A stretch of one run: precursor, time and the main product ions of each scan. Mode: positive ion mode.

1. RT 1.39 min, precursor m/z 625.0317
++++ >70%:
622.028
++ 10-30%:
540.005, 623.031
+ <10%:
477.989, 558.018

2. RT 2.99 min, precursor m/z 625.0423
++++ >70%:
622.029
++ 10-30%:
540.006, 623.032
+ <10%:
475.993, 477.989, 558.016

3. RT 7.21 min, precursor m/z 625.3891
++++ >70%:
622.029
++ 10-30%:
540.004, 623.032
+ <10%:
477.992, 558.015

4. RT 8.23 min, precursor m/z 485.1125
++++ >70%:
485.113

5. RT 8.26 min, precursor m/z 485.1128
++++ >70%:
485.111
+ <10%:
225.057

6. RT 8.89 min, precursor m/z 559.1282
++++ >70%:
559.131
++ 10-30%:
301.213
+ <10%:
357.067

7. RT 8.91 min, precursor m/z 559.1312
++++ >70%:
559.131
+ <10%:
158.965, 223.066, 225.059, 301.059, 357.071, 358.065

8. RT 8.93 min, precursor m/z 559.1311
++++ >70%:
559.132
+ <10%:
225.046, 287.006, 357.083

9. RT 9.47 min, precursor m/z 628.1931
++++ >70%:
223.065, 355.070
+++ 30-70%:
225.042, 299.063, 356.068, 359.026
++ 10-30%:
167.056, 224.066, 281.049, 285.013, 300.065, 301.059, 341.018, 357.071, 360.030, 371.101, 373.091, 429.085

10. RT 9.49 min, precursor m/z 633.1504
++++ >70%:
633.150
+ <10%:
223.064, 225.045, 226.044, 285.009, 286.009, 287.006, 299.063, 300.063, 301.060, 355.071, 356.075, 357.067, 358.069, 371.103

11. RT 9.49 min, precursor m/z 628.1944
++++ >70%:
355.070
+++ 30-70%:
223.063, 225.043, 285.009, 299.061, 356.069
++ 10-30%:
224.063, 281.052, 297.082, 300.062, 357.067, 359.027, 360.027, 371.102, 372.102
+ <10%:
286.010, 301.059, 429.088

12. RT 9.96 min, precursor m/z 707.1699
++++ >70%:
707.168
+ <10%:
200.954

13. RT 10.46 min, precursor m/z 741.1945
++++ >70%:
299.060
+++ 30-70%:
184.073, 239.096, 359.030
++ 10-30%:
149.044, 167.055, 200.951, 221.084, 225.043, 281.051, 300.061, 301.061, 344.979, 355.069, 360.031, 361.026, 415.037, 429.086

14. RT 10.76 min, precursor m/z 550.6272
++++ >70%:
550.629
+ <10%:
90.978, 158.968

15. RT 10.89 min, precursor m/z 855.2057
++++ >70%:
855.208
+ <10%:
216.924, 223.065, 225.043, 226.953, 285.008, 286.010, 299.060, 300.061, 355.071, 356.070, 357.068, 359.030, 361.031, 371.101, 372.104, 373.101, 430.103

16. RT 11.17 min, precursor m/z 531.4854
++++ >70%:
531.486
++ 10-30%:
90.978, 158.965, 226.953
+ <10%:
200.954

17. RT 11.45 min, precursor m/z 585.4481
++++ >70%:
585.450
+ <10%:
216.923, 220.933, 529.388, 558.017

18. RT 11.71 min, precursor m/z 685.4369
++++ >70%:
685.437

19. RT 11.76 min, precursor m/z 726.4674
++++ >70%:
685.437
+++ 30-70%:
686.440
++ 10-30%:
687.442
+ <10%:
158.966, 216.922, 226.950

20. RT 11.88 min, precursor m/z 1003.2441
++++ >70%:
1003.245
+ <10%:
158.965, 167.055, 223.059, 226.952, 299.065, 301.058, 355.073, 356.076, 357.066, 362.928, 371.103, 373.100, 429.090, 430.083, 431.085, 446.121

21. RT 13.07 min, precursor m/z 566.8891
++++ >70%:
282.279, 310.311
++ 10-30%:
158.964, 226.951, 281.294, 283.281, 299.305, 309.328, 311.315, 327.338
+ <10%:
90.978, 284.289, 295.896, 300.312, 317.873, 530.280

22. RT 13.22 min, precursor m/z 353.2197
++++ >70%:
230.140
+++ 30-70%:
148.087
++ 10-30%:
124.087, 231.142
+ <10%:
149.090, 172.087, 189.112

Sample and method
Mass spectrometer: maXis
Run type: blank
Method: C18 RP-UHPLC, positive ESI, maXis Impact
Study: Sytem wide MS class 2018 Food group 1 meat
